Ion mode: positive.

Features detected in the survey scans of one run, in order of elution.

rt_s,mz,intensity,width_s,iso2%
930,672.589,2.4e1,3,-
930,525.502,1.9e1,3,-
930,717.638,9.6e0,5,-
931,508.443,3.5e1,5,-
931,245.875,2.7e1,8,-
931,100.962,2.4e1,11,-
931,510.464,4.3e1,12,-
931,632.566,4.3e1,4,-
931,596.567,4.2e1,8,-
931,588.505,3.9e1,7,-
931,619.542,2.8e1,4,-
931,617.530,2.4e1,7,-
931,535.462,2.0e1,9,-
932,595.539,2.7e1,6,-
932,531.220,2.0e1,3,-
932,714.623,1.9e1,10,-
932,675.619,1.6e1,6,-
932,186.975,4.4e1,6,-
932,560.466,3.7e1,4,-
932,862.398,3.1e1,4,-
932,486.463,1.1e1,6,-
933,536.483,5.1e1,11,-
933,664.615,3.3e1,9,-
933,565.514,3.2e1,3,-
933,512.471,2.9e1,7,-
933,684.578,1.7e1,5,-
933,156.990,1.4e1,6,-
933,594.548,5.4e1,6,-
933,494.433,3.0e1,15,-
933,182.191,1.2e1,6,-
933,639.105,9.1e0,4,-
934,574.484,4.8e1,7,-
934,182.958,4.6e1,10,-
934,636.586,4.4e1,11,-
934,568.534,4.3e1,11,-
934,534.462,4.3e1,9,-
934,600.498,2.4e1,5,-
934,525.485,2.2e1,8,-
934,467.241,1.8e1,5,-
934,518.432,1.5e1,4,-
934,101.967,1.5e1,6,-
934,746.678,1.2e1,6,-
934,604.535,5.0e1,11,-
934,610.563,4.7e1,3,-
934,529.209,4.1e1,7,-
934,539.499,2.1e1,3,-
935,605.546,2.9e1,5,-
935,603.518,2.5e1,5,-
935,101.514,1.9e1,6,-
935,631.542,1.8e1,5,-
935,186.980,4.8e1,10,-
935,616.530,4.8e1,6,-
935,223.983,3.3e1,13,-
935,614.519,3.0e1,5,-
935,532.445,2.7e1,7,-
935,102.131,1.4e1,5,-
935,511.459,1.4e1,4,-
935,137.968,6.1e0,4,-
936,538.487,5.5e1,7,-
936,568.540,4.7e1,9,-
936,581.524,3.2e1,7,-
936,577.506,2.7e1,2,-
936,215.120,1.7e1,5,-
936,455.250,1.5e1,7,-
936,507.435,1.3e1,9,-
936,580.534,5.8e1,14,-
936,660.590,4.6e1,4,-
936,588.513,4.4e1,6,-
936,602.520,3.9e1,7,-
936,659.588,2.4e1,11,-
936,661.582,1.9e1,9,-
936,927.153,1.7e1,10,-
937,606.542,5.6e1,3,-
937,522.465,4.3e1,11,-
937,142.992,3.4e1,12,-
937,453.757,2.8e1,7,-
937,391.272,7.6e0,5,-
937,243.874,5.1e1,6,-
937,590.516,5.0e1,3,-
937,648.585,4.9e1,9,-
937,628.520,2.6e1,2,-
937,716.651,2.0e1,7,-
938,146.981,3.1e1,11,-
938,101.511,2.5e1,12,-
938,540.506,5.2e1,19,-
938,630.554,4.1e1,7,-
938,529.206,3.4e1,6,-
938,103.963,2.6e1,9,-
938,692.643,2.6e1,5,-
938,541.158,1.7e1,3,-
938,689.609,1.4e1,6,-
939,524.487,4.9e1,4,-
939,591.529,3.3e1,3,-
939,702.617,3.0e1,7,-
939,535.462,2.0e1,3,-
939,527.507,1.6e1,4,-
939,110.022,9.1e0,4,-
939,606.551,5.8e1,4,-
939,554.514,5.5e1,4,-
939,608.559,5.0e1,9,-
939,406.306,4.6e1,3,-
939,145.961,4.4e1,5,-
939,577.515,2.8e1,5,-
939,537.478,2.6e1,5,-
939,586.479,2.3e1,4,-
939,856.446,2.1e1,4,-
939,147.955,1.2e1,7,-
940,861.402,5.7e1,20,-
940,799.467,5.5e1,9,-
940,510.469,4.8e1,9,-
940,567.527,3.2e1,4,-
940,553.500,2.9e1,10,-
940,700.613,2.4e1,5,-
940,513.484,1.5e1,8,-
940,185.992,1.0e1,4,-
940,604.522,5.2e1,8,-
940,593.543,3.5e1,8,-
940,569.544,2.7e1,11,-
940,884.400,2.1e1,5,-
940,506.439,2.0e1,5,-
941,568.529,5.3e1,3,-
941,582.551,5.0e1,6,-
941,646.572,4.4e1,19,-
941,581.543,3.6e1,7,-
941,574.493,3.5e1,6,-
941,165.988,2.4e1,6,-
941,703.628,1.6e1,7,-
941,897.333,8.1e0,5,-
941,554.526,5.6e1,3,-
941,548.474,4.9e1,6,-
941,512.482,4.3e1,4,-
941,644.558,3.3e1,9,-
941,443.304,1.1e1,7,-
941,705.638,1.1e1,6,-
941,391.267,1.1e1,5,-
942,536.475,4.7e1,3,-
942,243.879,4.5e1,8,-
942,632.565,4.3e1,9,-
942,186.977,3.9e1,8,-
942,649.576,3.2e1,3,-
942,508.453,2.6e1,4,-
942,589.501,2.5e1,11,-
942,661.589,2.5e1,5,-
942,758.515,1.9e1,4,-
942,627.514,1.6e1,5,-
942,795.526,1.1e1,4,-
942,548.483,4.3e1,15,-
942,623.575,3.4e1,7,-
942,534.455,2.9e1,3,-
942,668.559,2.5e1,9,-
942,647.596,2.5e1,6,-
942,413.240,2.4e1,8,-
942,568.396,2.2e1,8,-
942,117.965,1.7e1,4,-
942,339.330,1.6e1,11,-
942,760.651,1.4e1,5,-
942,103.957,1.3e1,6,-
942,136.021,1.3e1,4,-
943,648.583,5.1e1,5,-
943,664.618,4.2e1,13,-
943,520.441,2.8e1,5,-
943,570.440,2.0e1,4,-
943,158.966,1.8e1,6,-
943,641.531,1.5e1,7,-
943,226.945,1.4e1,6,-
943,560.485,3.9e1,7,-
943,616.536,3.6e1,3,-
943,656.548,3.0e1,5,-
943,563.501,3.0e1,5,-
943,600.492,2.8e1,5,-
943,541.516,2.1e1,3,-
943,856.432,1.5e1,4,-
943,457.297,1.1e1,3,-
944,546.472,3.0e1,5,-
944,684.577,2.4e1,7,-
944,527.489,1.6e1,7,-
944,536.470,4.7e1,4,-
944,688.602,3.3e1,4,-
944,728.633,2.1e1,4,-
944,545.439,1.2e1,7,-
945,676.615,3.9e1,19,-
945,577.510,3.4e1,4,-
945,546.460,2.6e1,4,-
945,496.457,2.5e1,5,-
945,640.620,2.2e1,6,-
945,493.423,7.1e0,3,-
945,540.513,5.0e1,8,-
945,596.555,4.8e1,3,-
945,649.602,2.7e1,6,-
945,702.634,2.7e1,10,-
945,557.416,1.1e1,3,-
946,573.352,3.2e1,10,-
946,672.582,2.8e1,8,-
946,355.267,1.2e1,5,-
946,582.560,4.5e1,7,-
946,628.532,3.8e1,14,-
946,567.530,3.3e1,4,-
946,273.163,2.4e1,8,-
946,561.474,2.3e1,4,-
946,514.503,2.3e1,6,-
946,229.132,2.0e1,4,-
946,710.592,1.2e1,7,-
946,758.679,9.1e0,4,-
947,621.562,3.8e1,6,-
947,690.630,3.4e1,4,-
947,628.521,3.1e1,6,-
947,619.546,2.9e1,8,-
947,223.982,2.5e1,5,-
947,736.552,8.1e0,5,-
947,524.482,4.7e1,6,-
947,649.586,3.3e1,4,-
947,427.275,2.6e1,4,-
947,679.629,2.5e1,6,-
947,659.569,2.3e1,10,-
948,522.461,3.9e1,14,-
948,603.522,3.4e1,5,-
948,511.465,2.5e1,4,-
948,714.641,2.1e1,4,-
948,630.543,4.8e1,14,-
948,638.598,4.5e1,16,-
948,637.589,3.3e1,3,-
948,508.240,2.3e1,5,-
948,856.448,2.0e1,5,-
948,729.635,1.7e1,8,-
948,471.209,1.7e1,5,-
949,581.534,3.8e1,5,-
949,520.451,3.4e1,11,-
949,663.600,3.3e1,12,-
949,666.633,3.0e1,8,-
949,645.547,2.3e1,4,-
949,115.969,2.1e1,4,-
949,681.583,1.4e1,5,-
949,664.612,4.2e1,3,-
949,553.518,3.3e1,6,-
949,586.490,2.5e1,5,-
949,700.622,2.3e1,6,-
949,102.134,2.1e1,3,-
949,182.184,2.0e1,4,-
949,339.321,1.7e1,5,-
950,588.503,4.5e1,12,-
950,680.649,2.6e1,8,-
950,573.454,1.9e1,4,-
950,544.436,1.9e1,4,-
950,186.980,3.7e1,10,-
950,524.367,2.0e1,4,-
950,554.395,1.4e1,5,-
950,719.650,1.4e1,4,-
951,524.475,5.5e1,5,-
951,646.566,4.8e1,3,-
951,574.489,4.6e1,13,-
951,563.498,3.0e1,5,-
951,612.563,3.0e1,4,-
951,551.485,2.9e1,5,-
951,704.633,2.8e1,10,-
951,549.480,2.5e1,9,-
951,691.636,1.7e1,5,-
951,681.690,1.4e1,4,-
951,554.386,9.1e0,4,-
951,617.533,2.9e1,8,-
951,611.571,2.7e1,4,-
951,625.594,2.7e1,3,-
951,541.511,2.5e1,8,-
951,670.566,2.3e1,4,-
951,284.894,2.0e1,3,-
952,660.589,5.6e1,13,-
952,507.227,4.5e1,7,-
952,593.542,3.8e1,4,-
952,623.587,3.1e1,5,-
952,600.499,3.0e1,8,-
952,215.126,2.5e1,3,-
952,736.654,1.4e1,4,-
952,883.387,4.8e1,23,-
952,602.524,4.6e1,4,-
952,522.471,4.5e1,5,-
952,529.340,3.7e1,4,-
952,142.990,2.3e1,6,-
952,442.280,2.0e1,4,-
952,701.641,1.9e1,6,-
952,627.495,1.7e1,6,-
952,453.751,1.7e1,6,-
952,117.965,8.3e0,6,-
953,651.608,3.9e1,8,-
953,677.611,2.9e1,3,-
953,572.488,2.6e1,9,-
953,680.637,2.5e1,5,-
953,715.631,1.1e1,6,-
953,526.492,4.8e1,14,-
953,676.624,4.5e1,6,-
953,938.517,4.2e1,3,-
953,510.460,3.6e1,3,-
953,243.875,3.5e1,7,-
953,539.493,2.7e1,3,-
953,689.624,2.2e1,2,-
953,112.094,2.0e1,11,-
953,508.243,2.0e1,4,-
953,535.474,2.0e1,9,-
953,533.467,1.6e1,7,-
953,252.865,7.1e0,3,-
954,538.496,5.8e1,4,-
954,718.649,2.4e1,3,-
954,575.485,2.3e1,11,-
954,587.466,2.1e1,3,-
954,101.012,1.7e1,4,-
954,100.967,1.1e1,4,-
954,583.558,2.4e1,5,-
954,115.966,1.6e1,6,-
954,393.275,1.3e1,3,-
955,633.551,3.7e1,6,-
955,229.139,2.2e1,5,-
955,558.465,2.1e1,6,-
955,427.273,2.1e1,4,-
955,662.598,5.3e1,21,-
955,672.590,3.9e1,4,-
955,534.462,3.6e1,15,-
955,643.532,2.4e1,3,-
955,525.483,2.4e1,4,-
955,527.487,2.0e1,5,-
955,571.540,1.2e1,5,-
956,602.514,4.3e1,4,-
956,642.541,3.9e1,4,-
956,537.476,3.8e1,10,-
956,649.597,3.3e1,5,-
956,523.453,2.1e1,5,-
956,182.186,1.5e1,6,-
956,184.983,5.4e1,7,-
956,624.584,5.1e1,5,-
956,690.627,4.1e1,18,-
956,638.611,3.8e1,5,-
956,338.319,3.3e1,3,-
956,586.487,2.4e1,4,-
956,482.437,2.4e1,5,-
956,525.473,2.2e1,5,-
957,581.540,4.9e1,10,-
957,413.253,3.4e1,5,-
957,518.433,1.7e1,6,-
957,734.677,1.6e1,4,-
957,596.556,5.8e1,8,-
957,635.574,4.0e1,10,-
957,609.549,3.8e1,5,-
957,651.595,2.9e1,4,-
957,706.662,2.8e1,7,-
957,726.633,1.2e1,4,-
958,633.566,3.1e1,5,-
958,588.509,4.5e1,8,-
958,605.541,4.1e1,3,-
958,471.307,2.7e1,6,-
959,646.571,5.3e1,6,-
959,143.962,5.2e1,13,-
959,650.596,4.9e1,4,-
959,567.517,4.5e1,12,-
959,565.510,4.4e1,12,-
959,883.380,4.1e1,9,-
959,145.958,2.8e1,16,-
959,464.366,2.2e1,8,-
959,714.635,2.0e1,4,-
959,124.089,1.1e1,3,-
959,629.528,2.7e1,5,-
959,611.580,2.6e1,3,-
960,658.565,3.9e1,7,-
960,561.482,2.4e1,4,-
960,484.452,1.9e1,5,-
960,129.989,1.8e1,7,-
960,740.654,1.5e1,6,-
960,602.515,4.9e1,3,-
960,548.473,4.6e1,11,-
960,603.517,3.2e1,3,-
960,549.481,2.9e1,6,-
960,541.509,2.3e1,4,-
960,813.425,2.3e1,9,-
961,861.410,5.6e1,7,-
961,650.603,5.0e1,3,-
961,569.536,3.3e1,4,-
961,507.223,2.2e1,6,-
961,136.022,1.6e1,4,-
961,725.599,9.1e0,4,-
961,550.490,5.6e1,4,-
961,593.529,4.9e1,8,-
961,660.581,4.8e1,7,-
961,522.468,4.7e1,19,-
961,692.645,2.8e1,7,-
961,521.447,2.0e1,13,-
961,393.275,1.4e1,4,-
961,557.537,1.3e1,4,-
962,623.580,3.4e1,9,-
962,700.599,3.0e1,4,-
962,618.378,2.1e1,2,-
962,573.474,1.8e1,6,-
963,883.397,3.8e1,5,-
963,607.562,3.5e1,5,-
963,498.467,3.0e1,11,-
963,520.445,3.0e1,6,-
963,698.595,2.3e1,6,-
963,601.489,2.3e1,8,-
963,182.188,2.0e1,3,-
963,756.688,1.4e1,5,-
963,933.542,1.1e1,4,-
963,595.545,3.5e1,4,-
963,569.544,3.0e1,6,-
963,186.980,2.6e1,5,-
963,383.261,2.3e1,5,-
